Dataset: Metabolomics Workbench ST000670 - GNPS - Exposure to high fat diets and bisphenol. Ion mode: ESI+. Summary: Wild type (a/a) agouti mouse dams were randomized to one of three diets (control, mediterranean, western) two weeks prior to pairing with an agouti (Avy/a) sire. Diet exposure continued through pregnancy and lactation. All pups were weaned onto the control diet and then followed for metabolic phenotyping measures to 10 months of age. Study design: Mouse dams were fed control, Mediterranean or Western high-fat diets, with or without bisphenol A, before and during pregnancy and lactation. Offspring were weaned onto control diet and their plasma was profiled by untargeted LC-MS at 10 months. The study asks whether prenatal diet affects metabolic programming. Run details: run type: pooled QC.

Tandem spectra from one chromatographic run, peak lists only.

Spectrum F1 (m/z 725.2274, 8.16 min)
m/z	59.062	135.113	161.130	163.147	175.148	184.073	233.231	262.254	264.261	287.274	333.209	337.205	339.216	351.218	357.222	369.350	370.356	413.255	451.342	578.533	616.180	628.602	643.526	645.527	646.541	659.507	679.358	679.433	679.480	679.592	679.634	719.475	719.558	725.224
intensity	72	10	11	10	10	13	18	22	13	23	11	29	23	76	65	319	28	20	17	24	37	236	22	35	45	39	72	15	23	116	28	11	999	182

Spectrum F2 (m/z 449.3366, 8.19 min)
m/z	59.062	149.022	189.013	301.141	338.207	391.286	411.948	413.228	413.265	413.300	449.339
intensity	505	58	11	68	11	30	16	12	999	42	215

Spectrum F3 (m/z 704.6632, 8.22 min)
m/z	59.062	135.118	149.131	184.073	185.074	243.210	295.101	299.198	318.211	335.219	336.223	339.288	356.066	357.067	359.030	360.029	361.027	367.322	369.351	370.354	429.100	430.085	430.110	431.085	629.547	641.629	647.547	650.639	664.595	668.434	668.593	686.197	686.233	686.440	686.560	704.665
intensity	87	44	27	45	38	36	35	23	47	100	72	27	28	28	39	75	78	45	200	213	36	49	36	72	181	22	37	67	112	23	999	409	135	72	269	307

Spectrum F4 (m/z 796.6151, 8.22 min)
m/z	147.116	184.071	317.210	318.211	335.219	336.224	359.035	369.352	370.353	437.330	603.536	629.538	641.620	655.597	664.599	665.471	668.552	668.597	668.644	668.655	686.198	686.443	686.513	686.593	704.367	704.512	704.548	704.583	704.630	704.656	704.685	705.592	737.525	761.650	782.559	796.617
intensity	10	78	13	15	24	15	10	72	61	21	32	24	11	237	19	8	35	139	19	13	81	19	11	8	11	14	34	158	11	71	22	14	9	12	9	999

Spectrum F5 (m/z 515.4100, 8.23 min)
m/z	89.019	125.116	143.015	143.023	149.022	149.058	163.110	167.070	251.038	329.225	363.169	419.348	475.242	475.362	475.382	475.408	475.425	475.462
intensity	53	147	109	67	69	216	320	194	59	374	179	999	41	205	164	158	389	164

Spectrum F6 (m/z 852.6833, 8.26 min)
m/z	184.072	667.615	830.653	849.959	850.669	852.682
intensity	102	9	8	8	761	999

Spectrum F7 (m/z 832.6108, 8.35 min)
m/z	184.072	385.273	627.534	649.514	669.617	691.599	751.523	773.507	789.575	810.596
intensity	129	21	39	175	342	33	25	191	91	999

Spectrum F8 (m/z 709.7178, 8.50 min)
m/z	59.062	88.113	264.268	369.352	370.352	604.570	604.604	607.395	622.610	622.634	630.621	662.617	663.450	664.466	670.609	680.666	706.560	706.594	706.680	709.717
intensity	13	243	48	25	16	15	75	15	29	15	61	14	53	11	156	123	24	16	999	498

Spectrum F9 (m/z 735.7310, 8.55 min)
m/z	88.113	359.218	630.612	648.629	727.561	735.732
intensity	51	129	24	12	999	160

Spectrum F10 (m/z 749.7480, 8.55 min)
m/z	101.109	102.127	161.128	165.165	247.248	264.268	265.274	287.271	333.202	351.213	359.216	367.343	369.351	370.354	371.357	449.291	618.179	630.594	630.620	631.624	648.620	649.642	692.600	701.539	701.575	719.548	719.587	727.561	735.596	735.739	736.529	736.583	736.637	736.690	736.738	749.749
intensity	34	199	28	33	35	99	57	31	74	31	42	28	939	43	111	47	46	42	169	210	129	66	78	54	88	55	30	999	65	391	40	512	115	30	414	365

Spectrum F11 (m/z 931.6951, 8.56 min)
m/z	184.072	489.357	490.364	549.479	601.518	602.526	613.485	614.485	615.496	616.499	645.622	728.565	771.623	772.609	782.646	786.600	819.584	844.684	875.895	878.595	878.694	878.818	896.732	931.694
intensity	120	12	14	16	28	43	45	62	22	35	18	10	19	38	13	314	10	14	23	14	999	15	92	780

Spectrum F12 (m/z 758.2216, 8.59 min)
m/z	147.065	149.044	184.073	221.083	225.043	239.094	281.051	285.009	295.101	299.062	341.017	344.975	355.069	359.028	369.121	369.352	415.036	429.088	503.107	741.195	750.635	755.797	758.219
intensity	5	10	17	16	10	18	61	5	8	117	25	8	54	54	5	9	50	96	146	7	43	9	999

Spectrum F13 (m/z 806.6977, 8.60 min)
m/z	102.127	184.073	375.179	391.289	393.196	623.493	665.588	746.603	747.482	747.507	758.225	758.558	763.597	763.632	771.440	789.653	799.017	799.241	799.628	799.683
intensity	65	278	11	23	16	28	19	31	31	14	20	13	17	55	15	12	10	999	41	22

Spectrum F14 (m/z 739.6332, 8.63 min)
m/z	59.062	243.210	282.280	335.217	359.219	369.351	370.355	371.180	680.499	701.297	703.560	704.568	726.543	726.637	726.710	727.561	739.633
intensity	114	6	9	10	22	84	90	7	10	9	254	6	11	187	7	116	999

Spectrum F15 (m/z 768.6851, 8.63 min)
m/z	88.112	184.072	282.280	310.309	359.217	361.275	369.352	370.356	524.374	627.536	703.564	726.624	726.651	727.568	737.250	739.500	739.513	739.564	739.632	750.524	768.681
intensity	136	44	40	84	25	59	95	79	11	48	65	41	19	26	23	19	30	442	999	12	803

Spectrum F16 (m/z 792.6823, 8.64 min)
m/z	88.077	88.113	184.073	186.074	310.309	359.219	361.278	369.352	370.345	491.369	493.386	519.403	577.524	603.531	627.532	627.554	739.553	739.632	768.395	768.550	768.581	768.674	792.680
intensity	5	154	32	7	27	6	12	24	5	13	28	14	5	10	9	7	23	64	8	53	55	185	999

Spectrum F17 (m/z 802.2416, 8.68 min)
m/z	59.063	60.084	88.111	102.129	184.072	185.076	219.172	220.175	369.357	369.369	589.540	594.560	606.618	607.557	624.625	624.650	629.318	629.379	629.434	629.544	629.584	629.635	743.459	767.485	792.618	800.139	802.246
intensity	66	13	12	28	474	25	56	11	28	14	19	27	165	28	109	40	11	33	46	999	37	21	12	13	13	26	482

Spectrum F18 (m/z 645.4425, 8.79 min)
m/z	250.252	252.267	264.268	282.279	345.161	401.222	439.271	533.313	588.607	589.380	600.607	618.615	636.538	636.631	643.360	645.441
intensity	26	12	117	14	10	7	9	6	14	11	23	283	16	37	8	999

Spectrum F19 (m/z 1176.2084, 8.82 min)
m/z	184.073	239.094	668.953	727.555	737.620	742.968	783.570	802.936	870.535	870.620	870.692	876.960	891.010	950.967	965.022	1039.041	1053.098	1069.126	1070.127	1071.113	1071.152	1141.145	1141.186	1159.177	1176.207
intensity	98	23	15	10	32	16	27	21	12	12	999	43	34	11	174	11	320	398	17	38	14	11	18	82	594

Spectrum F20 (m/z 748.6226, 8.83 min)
m/z	147.115	243.211	335.220	345.241	363.242	369.351	370.351	371.183	371.360	705.497	705.572	707.372	713.589	722.504	722.604	739.520	739.632	739.753	748.621
intensity	18	16	12	21	11	399	16	10	13	12	12	33	21	10	98	66	999	15	979

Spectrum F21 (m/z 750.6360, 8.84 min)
m/z	88.113	301.214	369.351	370.355	371.361	397.382	705.502	707.361	709.354	715.602	739.631	748.224	748.621	750.636
intensity	14	6	126	9	8	26	5	5	6	6	64	9	142	999

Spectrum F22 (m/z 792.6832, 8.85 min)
m/z	88.113	184.072	185.076	310.311	369.353	385.275	750.529	750.634	761.595	790.171	792.680
intensity	181	50	9	23	10	17	8	26	748	8	999

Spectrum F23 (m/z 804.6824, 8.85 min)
m/z	102.128	184.073	310.308	369.348	385.269	411.940	413.267	414.269	599.504	621.484	703.565	745.476	761.528	761.603	787.627	792.605	792.685	802.031	804.679
intensity	74	103	24	13	20	9	347	331	8	67	27	70	11	152	12	159	847	14	999

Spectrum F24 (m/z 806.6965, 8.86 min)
m/z	88.113	102.128	184.072	413.265	414.269	533.420	621.485	623.503	665.592	703.547	745.479	747.491	792.607	792.643	792.683	804.548	804.682	806.699
intensity	30	176	770	258	285	30	117	67	42	27	120	106	29	26	130	767	782	999

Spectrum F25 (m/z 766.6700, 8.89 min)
m/z	88.112	357.202	369.351	725.548	725.619	766.669
intensity	103	127	12	999	50	567

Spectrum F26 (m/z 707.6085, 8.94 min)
m/z	59.062	264.274	282.279	300.288	310.316	319.217	328.317	346.328	367.333	368.339	369.353	382.403	383.315	385.348	409.331	521.452	577.522	602.616	614.622	632.631	646.653	648.546	650.646	664.659	665.460	667.228	669.192	682.521	682.543	682.579	682.602	682.665	690.587	690.668	690.715	707.603
intensity	121	40	47	40	29	14	14	13	40	39	13	19	39	37	65	18	30	14	24	229	90	19	47	431	61	20	18	19	28	82	135	755	38	12	20	999

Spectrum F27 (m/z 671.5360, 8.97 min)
m/z	243.211	252.269	264.268	282.278	285.182	303.192	368.391	369.351	370.352	429.371	445.368	602.620	614.623	632.519	632.562	632.633	636.598	669.388	671.535
intensity	6	23	323	47	30	48	9	42	8	9	17	17	62	10	50	574	6	10	999

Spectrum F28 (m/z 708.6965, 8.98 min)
m/z	59.062	409.332	411.346	435.345	575.502	603.531	632.633	663.461	672.536	672.626	708.697
intensity	123	17	15	12	11	12	22	12	28	999	740

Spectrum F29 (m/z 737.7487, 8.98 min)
m/z	88.113	264.268	369.351	381.347	383.367	384.370	409.328	411.345	575.502	579.521	579.535	603.537	607.393	614.619	632.632	650.642	672.626	702.579	706.440	708.413	708.527	708.613	708.697	720.514	720.590	737.749
intensity	304	36	8	7	76	87	10	9	8	6	7	10	6	12	190	90	62	23	6	17	7	48	294	16	26	999

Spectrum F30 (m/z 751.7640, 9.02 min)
m/z	59.063	88.112	102.128	268.299	286.305	369.351	370.352	383.218	397.384	398.385	529.456	573.551	590.620	608.386	608.439	608.574	608.632	632.633	650.642	669.508	694.354	706.499	709.377	709.398	710.386	711.380	712.884	734.560	734.622	751.761
intensity	25	49	100	47	10	31	40	28	98	57	36	18	123	21	26	36	301	25	29	11	25	15	50	18	999	347	15	11	39	248
